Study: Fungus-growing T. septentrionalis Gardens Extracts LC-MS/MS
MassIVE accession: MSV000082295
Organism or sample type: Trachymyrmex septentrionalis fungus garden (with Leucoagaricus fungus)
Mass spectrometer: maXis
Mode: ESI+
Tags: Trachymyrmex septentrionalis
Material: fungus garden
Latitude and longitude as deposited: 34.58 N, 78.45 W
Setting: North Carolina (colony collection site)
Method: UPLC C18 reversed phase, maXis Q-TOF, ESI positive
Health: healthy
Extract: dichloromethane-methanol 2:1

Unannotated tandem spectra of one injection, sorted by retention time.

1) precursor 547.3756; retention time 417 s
115.020 <0.21>, 133.035 <0.32>, 150.063 <0.47>, 179.036 <1.00>, 206.154 <0.22>, 233.105 <0.34>, 234.145 <0.75>, 239.238 <0.22>, 256.263 <0.75>, 257.265 <0.24>, 316.151 <0.25>, 316.263 <0.18>, 317.156 <0.20>, 376.168 <0.33>, 388.296 <0.25>, 398.279 <0.18>, 488.317 <0.20>, 494.011 <0.22>

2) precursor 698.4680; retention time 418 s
173.131 <0.53>, 245.190 <0.30>, 256.132 <0.49>, 270.145 <0.45>, 280.229 <1.00>, 281.233 <0.29>, 292.230 <0.80>, 298.243 <0.35>, 309.279 <0.69>, 310.238 <0.36>, 379.265 <0.42>, 430.270 <0.51>, 431.271 <0.33>, 436.278 <0.71>, 437.286 <0.39>, 448.287 <0.31>, 454.292 <0.52>, 698.477 <0.40>

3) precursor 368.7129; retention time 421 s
117.105 <0.16>, 162.039 <0.12>, 191.051 <0.14>, 213.136 <0.13>, 237.165 <0.14>, 271.159 <0.16>, 274.157 <0.13>, 312.171 <0.20>, 317.701 <0.16>, 322.696 <0.15>, 342.223 <0.12>, 344.711 <0.14>, 353.729 <0.17>, 360.218 <0.12>, 365.247 <0.13>, 366.241 <0.24>, 366.376 <0.16>, 368.711 <1.00>

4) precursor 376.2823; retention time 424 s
119.083 <0.09>, 138.095 <0.09>, 140.071 <0.11>, 151.111 <0.12>, 155.108 <0.09>, 184.173 <0.09>, 192.960 <0.11>, 232.115 <0.16>, 250.204 <0.10>, 262.140 <0.07>, 263.062 <0.07>, 279.073 <0.09>, 319.275 <0.12>, 333.131 <0.10>, 334.310 <0.09>, 340.192 <0.09>, 366.272 <0.09>, 376.282 <1.00>

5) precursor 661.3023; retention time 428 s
136.132 <0.02>, 307.199 <0.07>, 348.293 <0.10>, 361.150 <0.02>, 366.267 <0.02>, 376.276 <0.05>, 393.179 <0.02>, 455.136 <0.19>, 456.139 <0.04>, 490.359 <0.02>, 523.478 <0.03>, 603.196 <0.02>, 605.240 <0.10>, 606.243 <0.07>, 611.331 <0.02>, 658.373 <0.02>, 659.427 <0.02>, 661.301 <1.00>

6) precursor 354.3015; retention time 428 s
95.088 <0.23>, 97.047 <0.24>, 99.067 <0.19>, 107.104 <0.19>, 109.097 <0.14>, 118.090 <1.00>, 121.105 <0.14>, 127.058 <0.22>, 133.065 <0.23>, 147.080 <0.17>, 167.993 <0.17>, 175.113 <0.14>, 189.129 <0.15>, 193.194 <0.16>, 266.070 <0.23>, 269.107 <0.15>, 293.183 <0.22>, 336.231 <0.15>

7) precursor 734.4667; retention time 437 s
127.151 <0.06>, 133.087 <0.08>, 146.095 <0.08>, 189.042 <0.07>, 195.002 <0.16>, 221.137 <0.06>, 311.294 <0.30>, 328.141 <0.07>, 508.285 <0.06>, 563.490 <0.06>, 621.385 <0.26>, 622.390 <0.15>, 623.386 <0.06>, 722.835 <0.07>, 731.850 <0.15>, 732.052 <0.08>, 732.451 <0.07>, 734.469 <1.00>

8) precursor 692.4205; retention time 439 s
109.102 <0.14>, 133.085 <0.38>, 135.084 <0.10>, 196.089 <0.10>, 311.294 <0.82>, 312.300 <0.27>, 419.215 <0.09>, 430.280 <0.13>, 524.470 <0.11>, 537.484 <0.10>, 551.500 <0.19>, 552.501 <0.15>, 577.323 <0.13>, 579.335 <0.26>, 598.444 <0.12>, 646.375 <0.11>, 690.405 <0.59>, 692.417 <1.00>

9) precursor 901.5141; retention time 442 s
111.050 <0.42>, 129.053 <0.60>, 155.075 <0.30>, 173.082 <1.00>, 211.133 <0.48>, 217.108 <0.41>, 229.145 <0.81>, 339.185 <0.37>, 401.213 <0.76>, 402.210 <0.29>, 439.275 <0.32>, 445.246 <0.64>, 495.225 <0.33>, 629.355 <0.54>, 673.385 <0.34>, 674.380 <0.28>, 847.435 <0.52>, 901.518 <0.70>

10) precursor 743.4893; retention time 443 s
195.000 <0.17>, 244.090 <0.05>, 258.149 <0.05>, 270.143 <0.05>, 277.064 <0.04>, 307.267 <0.05>, 308.266 <0.06>, 311.296 <0.05>, 360.198 <0.04>, 388.743 <0.06>, 545.327 <0.05>, 551.495 <0.08>, 679.414 <0.05>, 740.110 <0.04>, 740.489 <0.05>, 741.089 <0.08>, 741.474 <0.07>, 743.488 <1.00>

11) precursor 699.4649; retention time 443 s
129.055 <0.07>, 187.105 <0.03>, 211.133 <0.02>, 256.129 <0.02>, 283.267 <0.03>, 292.228 <0.03>, 311.301 <0.02>, 312.256 <0.03>, 361.250 <0.03>, 362.247 <0.02>, 363.263 <0.03>, 405.231 <0.02>, 524.172 <0.03>, 524.474 <0.02>, 602.379 <0.02>, 657.404 <0.03>, 697.464 <0.02>, 699.468 <1.00>

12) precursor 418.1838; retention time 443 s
109.103 <0.04>, 138.091 <0.03>, 162.037 <0.03>, 175.118 <0.07>, 191.142 <1.00>, 192.149 <0.07>, 200.081 <0.03>, 221.047 <0.03>, 231.101 <0.03>, 240.089 <0.04>, 241.083 <0.03>, 242.097 <0.02>, 252.155 <0.03>, 268.077 <0.08>, 283.264 <0.03>, 317.075 <0.02>, 397.208 <0.03>, 418.185 <0.86>

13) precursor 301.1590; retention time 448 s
103.056 <0.12>, 105.071 <0.33>, 117.071 <0.20>, 118.076 <0.04>, 145.066 <0.57>, 146.070 <0.05>, 165.072 <0.09>, 166.079 <0.04>, 167.086 <0.09>, 180.094 <0.08>, 194.075 <0.04>, 195.079 <0.15>, 195.118 <0.07>, 208.089 <0.10>, 209.096 <0.04>, 223.112 <1.00>, 224.115 <0.19>, 301.159 <0.25>

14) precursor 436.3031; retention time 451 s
105.076 <0.12>, 149.132 <0.09>, 161.138 <0.07>, 164.154 <0.08>, 177.162 <0.30>, 177.197 <0.08>, 188.119 <0.07>, 212.057 <0.12>, 213.053 <0.08>, 259.246 <0.45>, 260.243 <0.09>, 294.297 <0.07>, 324.180 <0.49>, 325.182 <0.19>, 406.260 <0.07>, 407.282 <0.08>, 434.330 <0.15>, 436.302 <1.00>

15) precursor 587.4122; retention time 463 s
105.070 <0.06>, 154.098 <0.04>, 235.131 <0.05>, 251.045 <0.13>, 252.045 <0.04>, 277.062 <0.11>, 281.136 <0.06>, 317.189 <0.05>, 323.146 <0.03>, 355.109 <0.05>, 381.124 <0.06>, 421.259 <0.29>, 422.262 <0.11>, 507.262 <0.04>, 528.328 <0.06>, 558.017 <0.07>, 585.391 <0.07>, 587.411 <1.00>

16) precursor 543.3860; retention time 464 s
115.085 <0.03>, 140.069 <0.01>, 162.127 <0.01>, 163.114 <0.02>, 177.110 <0.01>, 203.116 <0.01>, 219.120 <0.01>, 232.099 <0.01>, 236.134 <0.03>, 248.206 <0.02>, 263.029 <0.01>, 264.130 <0.04>, 287.137 <0.01>, 322.126 <0.01>, 381.074 <0.01>, 434.247 <0.05>, 541.319 <0.01>, 543.388 <1.00>

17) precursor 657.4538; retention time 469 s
95.088 <0.03>, 97.047 <0.03>, 115.088 <0.03>, 137.070 <0.02>, 173.128 <0.03>, 233.194 <0.03>, 312.288 <0.07>, 328.080 <0.02>, 340.284 <0.03>, 356.081 <0.03>, 375.258 <0.03>, 376.275 <0.03>, 606.243 <0.03>, 638.323 <0.03>, 654.548 <0.02>, 655.367 <0.02>, 655.415 <0.07>, 657.455 <1.00>

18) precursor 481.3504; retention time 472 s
131.088 <0.02>, 135.114 <0.02>, 145.115 <0.02>, 155.096 <0.02>, 160.116 <0.02>, 162.130 <0.03>, 167.075 <0.02>, 170.154 <0.02>, 171.080 <0.02>, 183.085 <0.02>, 191.034 <0.03>, 196.103 <0.02>, 199.089 <0.02>, 213.140 <0.02>, 214.137 <0.03>, 237.120 <0.02>, 479.262 <0.05>, 481.352 <1.00>

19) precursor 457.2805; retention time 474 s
101.062 <0.50>, 111.044 <1.00>, 112.050 <0.11>, 129.055 <0.49>, 141.091 <0.13>, 142.096 <0.11>, 147.061 <0.18>, 168.076 <0.11>, 179.995 <0.16>, 211.133 <0.85>, 221.079 <0.14>, 229.146 <0.61>, 329.240 <0.17>, 339.184 <0.19>, 415.297 <0.10>, 421.264 <0.15>, 455.348 <0.35>, 457.277 <0.20>

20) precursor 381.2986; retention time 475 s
99.079 <0.51>, 105.071 <0.61>, 137.095 <0.42>, 141.118 <0.50>, 145.135 <0.60>, 147.120 <0.44>, 149.119 <0.66>, 165.152 <0.47>, 169.107 <0.56>, 188.166 <0.45>, 210.099 <0.41>, 238.220 <0.49>, 257.221 <0.48>, 297.191 <0.66>, 302.248 <1.00>, 341.215 <0.41>, 342.320 <0.45>, 351.272 <0.47>

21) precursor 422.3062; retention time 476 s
129.072 <0.04>, 142.939 <0.11>, 155.087 <0.07>, 163.152 <0.05>, 167.996 <0.09>, 194.089 <0.05>, 203.094 <0.04>, 239.176 <0.05>, 253.991 <0.03>, 277.115 <0.04>, 281.019 <0.07>, 282.029 <0.05>, 282.280 <0.04>, 289.100 <0.05>, 315.027 <0.04>, 321.124 <0.04>, 393.258 <0.04>, 422.306 <1.00>

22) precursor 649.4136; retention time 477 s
173.091 <0.11>, 201.103 <0.08>, 311.297 <0.10>, 324.330 <0.09>, 333.298 <0.06>, 353.122 <0.07>, 365.201 <0.06>, 369.308 <0.16>, 371.294 <0.07>, 387.273 <0.07>, 389.317 <0.13>, 541.370 <0.06>, 630.511 <0.09>, 646.468 <0.08>, 647.415 <0.25>, 647.473 <0.10>, 647.522 <0.10>, 649.413 <1.00>

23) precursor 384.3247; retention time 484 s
97.099 <0.16>, 105.070 <0.18>, 109.104 <0.17>, 149.132 <0.42>, 162.126 <0.17>, 163.146 <0.18>, 175.152 <0.15>, 176.118 <0.16>, 177.165 <0.21>, 185.138 <0.22>, 191.181 <0.21>, 205.246 <0.17>, 209.089 <0.17>, 212.032 <0.15>, 242.130 <0.18>, 274.143 <0.21>, 324.325 <0.15>, 384.322 <1.00>

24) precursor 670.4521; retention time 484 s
110.041 <0.04>, 191.144 <0.04>, 256.138 <0.04>, 266.213 <0.06>, 310.313 <0.18>, 311.315 <0.04>, 331.208 <0.04>, 339.286 <0.03>, 362.345 <0.06>, 383.324 <0.04>, 440.274 <0.04>, 447.323 <0.04>, 533.270 <0.03>, 539.346 <0.04>, 563.367 <0.04>, 622.002 <0.04>, 623.026 <0.04>, 670.458 <1.00>

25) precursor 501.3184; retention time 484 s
107.090 <0.02>, 147.120 <0.02>, 151.055 <0.02>, 172.065 <0.02>, 184.086 <0.02>, 190.799 <0.02>, 191.145 <0.02>, 208.133 <0.02>, 251.045 <0.10>, 253.180 <0.02>, 262.032 <0.02>, 311.302 <0.02>, 335.213 <0.02>, 342.249 <0.02>, 373.325 <0.02>, 487.355 <0.02>, 499.401 <0.04>, 501.320 <1.00>

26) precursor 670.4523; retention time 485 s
115.088 <0.10>, 137.096 <0.05>, 169.100 <0.03>, 274.141 <0.04>, 274.164 <0.03>, 284.225 <0.04>, 310.312 <0.08>, 318.204 <0.04>, 353.247 <0.04>, 354.256 <0.05>, 447.287 <0.04>, 505.330 <0.07>, 534.285 <0.04>, 563.380 <0.04>, 575.501 <0.05>, 622.021 <0.05>, 623.032 <0.04>, 670.458 <1.00>

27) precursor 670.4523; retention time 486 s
117.093 <0.10>, 175.134 <0.04>, 310.308 <0.06>, 311.151 <0.03>, 351.302 <0.03>, 362.336 <0.07>, 404.255 <0.04>, 405.237 <0.03>, 422.267 <0.06>, 440.288 <0.08>, 447.293 <0.04>, 563.380 <0.05>, 575.505 <0.06>, 622.024 <0.05>, 650.548 <0.03>, 667.560 <0.04>, 668.275 <0.03>, 670.457 <1.00>

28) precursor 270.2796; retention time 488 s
110.082 <0.09>, 149.138 <0.08>, 172.914 <0.09>, 187.088 <0.08>, 230.137 <0.09>, 252.273 <0.06>, 270.278 <1.00>

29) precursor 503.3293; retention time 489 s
110.032 <0.04>, 177.090 <0.04>, 185.104 <0.04>, 191.142 <0.16>, 192.144 <0.05>, 238.179 <0.04>, 246.086 <0.03>, 251.047 <1.00>, 252.009 <0.05>, 252.051 <0.05>, 252.089 <0.06>, 270.062 <0.05>, 279.118 <0.04>, 377.186 <0.09>, 487.340 <0.05>, 501.313 <0.26>, 501.397 <0.06>, 503.332 <0.13>

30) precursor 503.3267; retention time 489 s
106.072 <0.09>, 107.094 <0.06>, 172.117 <0.06>, 182.090 <0.08>, 191.147 <0.10>, 192.149 <0.06>, 197.135 <0.07>, 251.047 <1.00>, 252.052 <0.17>, 262.097 <0.07>, 269.050 <0.07>, 316.087 <0.06>, 338.223 <0.06>, 363.172 <0.06>, 377.189 <0.06>, 395.202 <0.06>, 501.315 <0.15>, 503.327 <0.33>

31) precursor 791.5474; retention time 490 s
184.072 <0.04>, 185.080 <0.02>, 192.009 <0.01>, 197.083 <0.02>, 205.156 <0.02>, 247.212 <0.01>, 307.109 <0.01>, 311.298 <0.04>, 312.298 <0.04>, 320.173 <0.01>, 365.155 <0.02>, 366.348 <0.02>, 384.176 <0.02>, 385.253 <0.02>, 431.246 <0.02>, 731.485 <0.01>, 789.474 <0.07>, 791.553 <1.00>

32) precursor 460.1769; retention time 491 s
145.102 <0.03>, 159.085 <0.05>, 179.084 <0.05>, 181.066 <0.03>, 189.126 <0.50>, 190.131 <0.05>, 196.091 <0.03>, 197.095 <0.04>, 215.145 <0.02>, 237.128 <1.00>, 238.132 <0.19>, 300.050 <0.03>, 327.059 <0.02>, 356.111 <0.05>, 404.112 <0.45>, 405.118 <0.13>, 406.114 <0.05>, 460.177 <0.32>

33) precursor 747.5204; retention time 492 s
148.088 <0.02>, 184.072 <0.02>, 195.005 <0.18>, 231.069 <0.02>, 259.250 <0.02>, 292.160 <0.02>, 311.293 <0.03>, 386.338 <0.07>, 387.338 <0.02>, 505.282 <0.02>, 573.481 <0.03>, 603.531 <0.05>, 604.540 <0.04>, 654.443 <0.02>, 693.862 <0.02>, 744.639 <0.02>, 745.485 <0.05>, 747.521 <1.00>

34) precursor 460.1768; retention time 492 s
152.056 <0.06>, 152.109 <0.06>, 159.081 <0.06>, 171.116 <0.07>, 181.050 <0.11>, 189.129 <0.43>, 190.130 <0.08>, 237.128 <1.00>, 238.135 <0.27>, 239.133 <0.08>, 265.125 <0.06>, 279.171 <0.10>, 348.058 <0.09>, 356.117 <0.11>, 404.113 <0.44>, 405.063 <0.09>, 458.467 <0.10>, 460.178 <0.09>

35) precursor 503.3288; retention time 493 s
132.090 <0.05>, 141.063 <0.05>, 148.107 <0.05>, 152.144 <0.05>, 177.163 <0.04>, 178.164 <0.05>, 191.141 <0.08>, 192.182 <0.05>, 251.048 <1.00>, 252.054 <0.23>, 253.047 <0.07>, 258.027 <0.06>, 313.055 <0.04>, 341.117 <0.05>, 377.188 <0.27>, 378.195 <0.14>, 393.228 <0.11>, 423.999 <0.06>

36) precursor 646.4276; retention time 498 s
167.993 <0.04>, 176.144 <0.03>, 207.141 <0.09>, 216.099 <0.04>, 234.150 <0.10>, 256.266 <0.07>, 262.146 <0.06>, 280.157 <0.16>, 281.156 <0.03>, 308.152 <0.06>, 312.330 <0.15>, 338.343 <0.09>, 362.167 <0.05>, 474.285 <0.12>, 534.306 <0.13>, 586.412 <0.13>, 587.418 <0.05>, 646.428 <1.00>

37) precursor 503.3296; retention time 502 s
131.084 <0.03>, 135.078 <0.04>, 147.079 <0.03>, 151.088 <0.03>, 164.013 <0.03>, 172.119 <0.03>, 175.015 <0.03>, 209.114 <0.03>, 251.048 <1.00>, 252.049 <0.18>, 253.063 <0.03>, 315.074 <0.03>, 356.248 <0.03>, 373.306 <0.03>, 377.191 <0.14>, 451.336 <0.02>, 501.364 <0.06>, 503.332 <0.07>

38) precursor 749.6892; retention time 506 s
182.086 <0.01>, 195.002 <0.05>, 301.143 <0.13>, 311.117 <0.03>, 364.356 <0.06>, 386.339 <0.19>, 387.344 <0.05>, 388.357 <0.03>, 412.353 <0.01>, 413.265 <1.00>, 413.320 <0.02>, 414.267 <0.27>, 415.273 <0.04>, 632.418 <0.02>, 686.471 <0.02>, 746.495 <0.03>, 747.486 <0.02>, 747.549 <0.02>

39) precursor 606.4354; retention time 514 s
189.129 <0.11>, 190.120 <0.15>, 217.126 <0.24>, 217.158 <0.09>, 234.153 <0.10>, 235.136 <0.23>, 258.150 <0.41>, 276.162 <0.74>, 295.207 <1.00>, 322.169 <0.43>, 336.183 <0.37>, 337.188 <0.11>, 356.113 <0.08>, 364.177 <0.11>, 434.288 <0.18>, 435.291 <0.11>, 494.307 <0.15>, 606.441 <0.19>

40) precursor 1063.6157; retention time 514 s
115.078 <0.02>, 163.147 <0.02>, 184.044 <0.02>, 203.122 <0.02>, 214.094 <0.02>, 237.110 <0.02>, 326.197 <0.02>, 352.365 <0.02>, 361.153 <0.02>, 372.198 <0.02>, 487.175 <0.02>, 547.281 <0.02>, 561.378 <0.02>, 631.532 <0.02>, 1004.591 <0.02>, 1043.647 <0.02>, 1060.649 <0.03>, 1063.613 <1.00>

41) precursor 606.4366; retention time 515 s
149.130 <0.10>, 173.134 <0.10>, 177.091 <0.11>, 189.127 <0.18>, 217.122 <0.21>, 235.133 <0.16>, 258.149 <0.46>, 276.159 <1.00>, 277.169 <0.16>, 295.202 <0.27>, 322.166 <0.41>, 323.167 <0.21>, 336.181 <0.28>, 364.176 <0.24>, 434.292 <0.38>, 435.294 <0.33>, 604.494 <0.09>, 606.428 <0.36>

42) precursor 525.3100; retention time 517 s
123.026 <0.09>, 132.048 <0.07>, 150.145 <0.07>, 167.096 <0.10>, 169.995 <0.09>, 171.097 <0.08>, 182.093 <0.10>, 183.116 <0.06>, 189.167 <0.08>, 220.085 <0.09>, 228.192 <0.07>, 278.002 <0.06>, 282.174 <0.09>, 361.343 <0.06>, 372.293 <0.06>, 439.181 <0.10>, 469.322 <0.07>, 525.308 <1.00>

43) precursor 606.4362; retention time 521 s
171.116 <0.03>, 192.064 <0.06>, 216.137 <0.05>, 217.124 <0.04>, 235.132 <0.06>, 258.149 <0.08>, 263.132 <0.05>, 276.160 <0.34>, 277.163 <0.07>, 304.155 <0.29>, 305.158 <0.08>, 322.165 <1.00>, 323.169 <0.14>, 388.288 <0.05>, 434.290 <0.17>, 435.289 <0.04>, 546.410 <0.07>, 606.434 <0.12>

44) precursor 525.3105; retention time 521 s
97.084 <0.07>, 111.115 <0.08>, 153.057 <0.09>, 154.121 <0.07>, 207.993 <0.07>, 222.182 <0.11>, 231.210 <0.07>, 235.161 <0.08>, 250.006 <0.06>, 252.051 <0.06>, 289.303 <0.10>, 310.248 <0.10>, 399.148 <0.07>, 415.254 <0.08>, 453.810 <0.08>, 505.391 <0.07>, 523.404 <0.35>, 525.307 <1.00>

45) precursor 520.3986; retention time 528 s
149.098 <0.09>, 150.100 <0.05>, 163.113 <0.13>, 167.993 <0.05>, 190.126 <0.08>, 191.108 <0.19>, 208.137 <0.06>, 209.125 <0.04>, 232.134 <0.19>, 250.145 <1.00>, 251.048 <0.05>, 251.160 <0.05>, 278.140 <0.12>, 296.153 <0.24>, 408.277 <0.19>, 409.289 <0.06>, 409.354 <0.05>, 520.405 <0.17>

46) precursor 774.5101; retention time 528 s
284.298 <0.06>, 288.163 <0.05>, 306.172 <0.04>, 316.158 <0.05>, 334.166 <0.13>, 366.375 <0.34>, 367.368 <0.06>, 407.337 <0.06>, 409.351 <0.05>, 602.376 <0.06>, 603.372 <0.04>, 654.470 <0.04>, 662.375 <0.05>, 712.483 <0.06>, 714.488 <0.15>, 715.492 <0.10>, 772.514 <0.12>, 774.512 <1.00>

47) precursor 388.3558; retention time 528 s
105.075 <0.05>, 149.025 <0.05>, 227.034 <0.05>, 238.219 <0.04>, 261.166 <0.02>, 269.024 <0.02>, 304.174 <1.00>, 304.218 <0.05>, 305.179 <0.22>, 306.178 <0.08>, 341.205 <0.05>, 386.213 <0.06>, 386.251 <0.58>, 388.354 <0.60>

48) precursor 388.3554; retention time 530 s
137.093 <0.06>, 149.028 <0.13>, 166.995 <0.06>, 168.002 <0.06>, 170.978 <0.05>, 180.100 <0.07>, 200.968 <0.05>, 225.042 <0.08>, 263.133 <0.06>, 268.261 <0.08>, 304.175 <1.00>, 305.176 <0.18>, 309.300 <0.06>, 341.184 <0.05>, 345.181 <0.06>, 386.248 <0.54>, 386.380 <0.05>, 388.352 <0.31>

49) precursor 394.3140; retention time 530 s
98.983 <0.06>, 109.103 <0.06>, 111.116 <0.06>, 121.109 <0.08>, 123.041 <0.07>, 125.134 <0.06>, 135.032 <0.13>, 137.042 <1.00>, 139.040 <0.17>, 145.110 <0.06>, 153.038 <0.12>, 184.169 <0.08>, 185.177 <0.07>, 219.093 <0.05>, 253.968 <0.07>, 392.207 <0.15>, 392.296 <0.07>, 392.406 <0.05>

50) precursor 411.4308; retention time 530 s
96.087 <0.03>, 100.078 <0.02>, 121.101 <0.02>, 122.098 <0.03>, 123.117 <0.03>, 124.115 <0.03>, 137.132 <0.04>, 142.118 <0.03>, 161.128 <0.02>, 166.987 <0.03>, 182.155 <0.02>, 284.295 <1.00>, 285.299 <0.19>, 286.280 <0.03>, 366.370 <0.72>, 367.373 <0.17>, 368.377 <0.05>, 372.367 <0.03>

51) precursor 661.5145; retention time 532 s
115.086 <1.00>, 116.073 <0.31>, 133.098 <0.13>, 141.068 <0.12>, 159.077 <0.18>, 235.205 <0.10>, 259.207 <0.13>, 273.190 <0.10>, 339.300 <0.23>, 345.182 <0.13>, 349.282 <0.27>, 367.297 <0.48>, 368.281 <0.29>, 385.307 <0.65>, 391.297 <0.14>, 403.319 <0.28>, 404.324 <0.14>, 661.515 <0.93>

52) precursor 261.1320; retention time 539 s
107.067 <0.18>, 176.111 <0.11>, 185.050 <0.10>, 193.954 <0.08>, 216.128 <0.08>, 259.165 <0.08>, 261.131 <1.00>

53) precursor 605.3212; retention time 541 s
97.074 <0.08>, 128.925 <0.25>, 130.940 <0.13>, 135.115 <0.12>, 167.996 <0.10>, 170.970 <1.00>, 171.979 <0.13>, 181.049 <0.45>, 213.014 <0.14>, 215.189 <0.09>, 379.271 <0.13>, 391.254 <0.09>, 396.146 <0.53>, 397.147 <0.23>, 432.311 <0.12>, 490.311 <0.09>, 602.438 <0.13>, 603.423 <0.12>

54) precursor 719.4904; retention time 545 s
138.052 <0.03>, 151.045 <0.04>, 155.012 <0.04>, 157.122 <0.05>, 195.002 <0.09>, 215.172 <0.04>, 295.193 <0.04>, 557.279 <0.04>, 565.510 <0.04>, 575.497 <0.06>, 577.490 <0.04>, 583.291 <0.04>, 583.477 <0.04>, 659.439 <0.05>, 716.521 <0.05>, 717.491 <0.06>, 717.518 <0.07>, 719.490 <1.00>

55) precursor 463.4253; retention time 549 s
98.998 <0.03>, 101.973 <0.01>, 116.105 <0.02>, 144.100 <0.01>, 144.138 <0.03>, 153.086 <0.02>, 161.133 <0.01>, 217.153 <0.02>, 222.151 <0.02>, 256.262 <1.00>, 256.310 <0.02>, 257.266 <0.15>, 301.166 <0.02>, 338.339 <0.77>, 339.342 <0.20>, 340.345 <0.04>, 340.371 <0.02>, 461.306 <0.02>

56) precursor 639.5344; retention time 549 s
115.084 <1.00>, 116.072 <0.23>, 129.103 <0.13>, 130.086 <0.17>, 133.099 <0.20>, 141.068 <0.19>, 147.107 <0.15>, 296.189 <0.13>, 322.314 <0.37>, 357.274 <0.18>, 358.268 <0.16>, 365.280 <0.13>, 383.327 <0.15>, 385.303 <0.41>, 385.348 <0.35>, 391.296 <0.14>, 401.331 <0.25>, 411.327 <0.25>

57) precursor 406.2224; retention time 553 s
97.100 <0.03>, 128.109 <0.04>, 137.131 <0.04>, 138.092 <0.05>, 139.112 <0.05>, 147.100 <0.03>, 156.078 <0.04>, 166.987 <0.05>, 167.996 <1.00>, 169.001 <0.13>, 169.991 <0.14>, 177.161 <0.08>, 220.023 <0.04>, 223.169 <0.04>, 223.244 <0.05>, 247.244 <0.06>, 282.282 <0.06>, 406.222 <0.54>

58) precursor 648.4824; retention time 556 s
115.085 <0.56>, 190.124 <0.63>, 226.125 <0.22>, 286.146 <1.00>, 304.161 <0.37>, 322.168 <0.34>, 351.302 <0.57>, 352.285 <0.23>, 353.290 <0.29>, 369.310 <0.54>, 370.314 <0.30>, 378.228 <0.81>, 387.320 <0.31>, 434.286 <0.35>, 490.342 <0.28>, 645.516 <0.44>, 646.518 <0.28>, 648.485 <0.32>

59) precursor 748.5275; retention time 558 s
175.148 <0.03>, 188.979 <0.03>, 190.119 <0.03>, 195.003 <0.09>, 200.090 <0.08>, 251.095 <0.04>, 258.175 <0.03>, 334.169 <0.04>, 347.160 <0.03>, 554.402 <0.06>, 576.398 <0.06>, 636.399 <0.04>, 666.529 <0.04>, 688.513 <0.25>, 689.512 <0.13>, 745.510 <0.03>, 746.465 <0.04>, 748.517 <1.00>

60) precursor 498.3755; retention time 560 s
97.105 <0.05>, 105.033 <0.16>, 127.062 <0.09>, 129.068 <0.23>, 130.075 <0.07>, 131.087 <0.05>, 137.041 <0.55>, 138.046 <0.08>, 163.058 <0.19>, 167.993 <0.05>, 205.195 <0.07>, 207.118 <1.00>, 208.122 <0.18>, 224.116 <0.07>, 239.081 <0.06>, 241.105 <0.11>, 255.260 <0.06>, 394.392 <0.05>
